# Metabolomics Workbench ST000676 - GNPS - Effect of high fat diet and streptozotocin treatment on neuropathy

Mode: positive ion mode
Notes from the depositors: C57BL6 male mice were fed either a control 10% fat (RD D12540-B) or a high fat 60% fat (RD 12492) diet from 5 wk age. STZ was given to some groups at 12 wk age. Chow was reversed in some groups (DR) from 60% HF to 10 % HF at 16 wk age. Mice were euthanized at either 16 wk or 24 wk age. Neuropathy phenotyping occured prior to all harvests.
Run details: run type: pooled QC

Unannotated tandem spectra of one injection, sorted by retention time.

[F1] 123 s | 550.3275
533.2810|999 119.0860|142 120.0894|103 399.2090|65 490.2218|44 264.1302|42 413.1900|41 133.0653|35 398.2022|35 532.2794|34

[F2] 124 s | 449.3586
449.3551|999 413.3425|276 431.3545|241 433.1517|200 403.3575|187 59.0620|107 431.3365|102 389.3394|102 433.1722|62 109.1038|25

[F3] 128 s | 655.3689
655.3743|999 125.1065|575 599.1055|105 167.1521|89 123.0910|52 593.2941|44 582.2453|43 619.4097|34 611.2164|33 599.0820|33

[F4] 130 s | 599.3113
599.3088|999 531.2756|553 119.0847|102 69.0451|94 397.2043|48 411.1798|29 263.1260|28 133.0661|23 219.1745|22 111.0906|20

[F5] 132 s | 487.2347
487.2365|999 235.1092|227 281.0694|176 217.0984|114 151.0520|31 431.1706|14 469.2336|11 149.0352|8 470.2357|8 225.0690|8

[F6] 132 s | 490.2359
378.0943|999 434.1574|504 377.0902|475 322.0317|280 321.0278|239 147.0204|133 433.1484|96 148.0229|44 175.0165|34 455.3430|29

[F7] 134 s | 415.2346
295.1941|999 355.2191|267 119.0853|263 135.0812|32 313.2003|28 355.1366|19 397.3152|18 355.2594|17 294.2577|14 98.9762|13

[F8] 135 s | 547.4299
488.2831|999 342.3083|294 146.9815|208 487.2798|160 341.3050|78 531.2753|39 547.4267|37 59.0627|37 545.6146|21 147.9842|19

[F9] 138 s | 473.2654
473.2610|999 59.0629|150 413.2743|17 455.3399|17 429.3565|13 455.3836|7 415.2915|6

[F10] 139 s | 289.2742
272.1153|999 107.0731|744 254.2165|604 218.1758|336 89.0596|322 231.0586|115 81.0728|68

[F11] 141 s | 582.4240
524.3696|999 582.4227|148 184.0732|106 506.3598|79 104.1077|25

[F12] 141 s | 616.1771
616.1742|999 557.1602|101 581.4993|20 614.2075|13 337.2303|11 498.1416|11 338.2246|10 546.3609|10 281.2509|9 581.4001|9

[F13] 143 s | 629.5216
416.2552|999 547.3541|838 415.2552|797 133.0860|278 612.4795|214 466.2397|153 177.1118|147 488.2802|139 89.0600|112 465.2406|97

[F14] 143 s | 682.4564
622.3407|999 554.3330|174 682.4562|118 562.3324|65 543.3470|51 104.1079|34 524.3760|32 506.2865|31 506.3126|30 623.3509|27

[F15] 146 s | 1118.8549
524.3699|999 1118.8428|297 546.3512|108 525.3726|28 506.3600|14 547.3545|14 526.3741|12

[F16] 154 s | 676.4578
676.4568|999 616.1695|391 184.0720|182 557.1705|13 674.3159|10

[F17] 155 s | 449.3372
449.3396|999 59.0630|446 431.3536|85 403.3557|31 413.3356|26 59.0871|10 171.1454|8 133.0967|7 389.2239|6 147.1129|6

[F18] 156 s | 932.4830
637.3047|999 654.3318|554 932.4821|173 581.2399|96 279.1593|20

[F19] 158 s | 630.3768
630.3828|999 531.2745|440 119.0866|101 263.1311|65 100.1123|61 613.4938|48 397.1950|47 235.1521|33 397.2137|31 411.1801|30

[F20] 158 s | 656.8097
639.3104|999 637.3054|839 640.3133|531 583.2485|377 656.8059|313 581.2429|306 584.2505|164 582.2478|107 654.3311|104 638.3083|99

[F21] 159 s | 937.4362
937.4413|999 659.2874|965 301.1408|391 637.3079|25 638.3027|16 655.3314|13 583.3815|12

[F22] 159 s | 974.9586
637.3068|999 974.9621|812 659.2871|686 654.3291|253 638.3088|236 660.2874|133 581.2422|115 639.3101|54 655.3388|48 966.4442|40

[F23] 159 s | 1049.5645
1049.5665|999 413.3228|433 659.2857|385 413.2652|303 1046.2090|8

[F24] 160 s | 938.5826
660.2893|999 531.2727|780 659.2860|516 301.1414|358 302.1443|169 548.3015|139 938.5724|86 408.3683|49 397.2016|34 119.0856|25

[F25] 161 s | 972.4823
637.3046|999 654.3320|502 972.4811|330 638.3113|250 581.2430|158 655.3356|78 582.2472|32 525.1771|23 635.2750|11

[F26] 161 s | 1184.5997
531.2742|999 1184.6008|490 548.3011|132 637.3045|106 397.2000|59 654.3305|50 411.1784|32 119.0854|23 307.1172|18 263.1283|14

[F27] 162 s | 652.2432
635.2900|999 184.0742|137 579.2362|61 599.4741|44 644.3070|17 637.3000|17 570.2368|16 617.4753|13 599.5135|12 59.0635|12

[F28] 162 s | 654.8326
638.3093|999 637.3058|737 581.2429|400 582.2473|322 525.1795|106 526.1833|80 393.0873|45 337.0241|43 469.1185|24 654.8305|13

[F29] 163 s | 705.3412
705.3433|999 69.0467|100 413.2668|40 184.0719|33 219.1714|13 645.3021|10 642.4580|10 663.3015|9 645.3370|8 315.2276|7

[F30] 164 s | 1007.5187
369.2986|999 370.3011|998 637.3114|573 371.3011|477 617.4717|475 1007.5249|472 724.4157|439 947.5228|221 654.3273|137 947.4873|121

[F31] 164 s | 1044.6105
637.3063|999 654.3344|576 1044.6132|375 391.2861|80 581.2417|66 408.3682|19

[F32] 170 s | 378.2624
100.1117|999 378.2600|736 83.0867|104 343.2339|98 361.2218|91 55.0611|75 261.0421|62 150.0312|59 361.1802|55 343.2570|54

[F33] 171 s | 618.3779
618.3724|999 88.1129|299 531.2787|91 340.2548|33 337.2338|32 88.0772|21 339.2493|20 119.0868|16 338.2438|12 338.2269|11

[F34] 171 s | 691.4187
413.2657|999 691.4194|405 301.1401|346 413.1825|10

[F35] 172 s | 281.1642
151.0286|999 150.0264|919 149.0234|675 281.1657|244 207.0909|190 206.0893|84 205.0843|53 121.0316|50 123.0346|44 122.0300|40

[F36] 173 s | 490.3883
490.3888|999 100.1132|579 447.2867|155 391.2763|42 83.0857|39 481.8460|19 481.8925|19 429.2706|18 149.0265|16 437.3573|9

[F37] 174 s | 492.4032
102.1283|999 492.4031|720 391.2834|107 457.3653|64 149.0217|58 101.1062|41 475.3769|40 301.1404|26 475.2942|25 411.3575|23

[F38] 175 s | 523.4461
505.4200|999 469.4096|393 487.4172|308 470.4081|290 506.4358|216 506.4120|213 488.4290|212 184.0747|164 265.2321|136 133.0840|111

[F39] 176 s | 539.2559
539.2534|999 159.0802|210 483.1891|104 175.0134|66 231.0781|56 522.4154|48 184.0722|45 521.3786|39 504.4156|33 107.0473|28

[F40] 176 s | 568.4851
533.4573|999 551.4733|338 568.4802|328 515.4447|278 551.4476|157 417.3729|87 497.4678|63 532.4521|60 401.3233|52 279.2311|52

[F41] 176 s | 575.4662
575.4660|999 557.4520|412 433.1553|378 279.1595|370 280.1617|294 149.0232|156 205.0862|132 206.0880|88 389.3365|69 377.0813|62

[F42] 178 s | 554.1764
371.1011|999 355.0706|622 223.0639|242 281.0512|217 266.9989|140 554.1703|139 537.1494|114 207.0312|77 519.1384|65 297.0834|58

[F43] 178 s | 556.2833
539.2549|999 373.0981|348 357.0649|214 159.0802|147 556.2769|124 371.1013|121 483.1938|102 372.1026|84 355.0711|76 223.0625|61

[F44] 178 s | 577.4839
577.4854|999 559.4692|598 532.2788|538 405.3750|135 119.0856|124 523.4584|112 541.4528|102 391.3604|93 264.1342|64 560.3023|62

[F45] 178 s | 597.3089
597.3068|999 562.4893|111 59.0622|82 404.3594|68 579.4961|64 281.2419|39 317.2656|38 561.4753|30 455.1386|28 580.5014|23

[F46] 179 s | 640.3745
640.3770|999 102.1291|149 587.5002|105 623.5325|98 605.5144|72 623.4968|63 539.2680|29 622.3784|28 580.2781|27 250.1678|27

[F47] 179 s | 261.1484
244.1145|999 158.9937|806 98.9747|773 141.0087|711 160.0008|404 159.0364|403 160.0133|202 99.9864|160

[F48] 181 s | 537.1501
371.0926|999 355.0728|543 481.1569|275 403.2122|245 355.0520|226 266.9990|215 281.0550|172 223.0608|153 326.9798|132 519.1334|111

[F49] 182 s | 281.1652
151.0281|999 150.0261|780 149.0225|456 281.1681|168 207.0936|161 206.0897|78 121.0267|50 205.0824|32 122.0305|28 123.0331|19

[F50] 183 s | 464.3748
464.3740|999 74.0976|464 429.0841|125 341.0203|121 223.0632|108 447.3406|85 429.1013|71 343.0168|43 447.1030|41 447.1269|41

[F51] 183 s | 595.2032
560.4724|999 595.2025|777 578.4864|550 542.4658|285 317.1185|212 577.4799|189 59.0633|178 559.4662|132 392.3576|114 524.4658|107

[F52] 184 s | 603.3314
603.3353|999 435.1694|130 323.2762|74 59.0617|49 585.4367|30 545.2823|22 543.3760|19 228.9954|14 585.3215|13 379.1121|11

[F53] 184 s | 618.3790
618.3752|999 88.1132|245 531.2717|82 337.2367|38 119.0854|19 88.0783|18 559.1639|17 338.2427|16 340.2532|15 435.1704|15

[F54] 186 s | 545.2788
435.1692|999 545.2808|555 229.0028|298 183.0410|123 379.1044|100 165.0323|40 527.4823|33 295.2247|28 119.0862|20 321.2369|19

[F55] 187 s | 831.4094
553.2543|999 831.4132|435 301.1400|144 441.3345|49 813.5319|37 441.3051|30 184.0717|30 813.5698|28 795.5316|20 771.3732|20

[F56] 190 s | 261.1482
98.9767|999 159.0017|829 200.0213|814 244.1261|771 244.1933|514 99.9766|411 147.1240|399 141.0100|391 159.0097|207 159.0347|207

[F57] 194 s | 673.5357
329.2428|999 673.5367|716 367.2815|188 389.2639|59 613.5074|19

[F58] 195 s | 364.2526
323.2249|999 329.2947|861 347.3038|702 255.2587|134 364.2476|60 327.2881|58 254.2554|50 253.2505|49 346.3020|44 328.2889|29

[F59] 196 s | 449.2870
59.0631|999 367.2792|766 389.2632|170 449.2867|151 104.9923|57 315.2207|28 405.2708|24 408.3060|22 307.2561|22 431.3386|20

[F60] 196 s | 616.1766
616.1739|999 557.1641|78 281.2462|36 581.5073|35 599.5114|34 317.2699|28 282.2532|18 299.2594|17 263.2357|15 283.2544|14
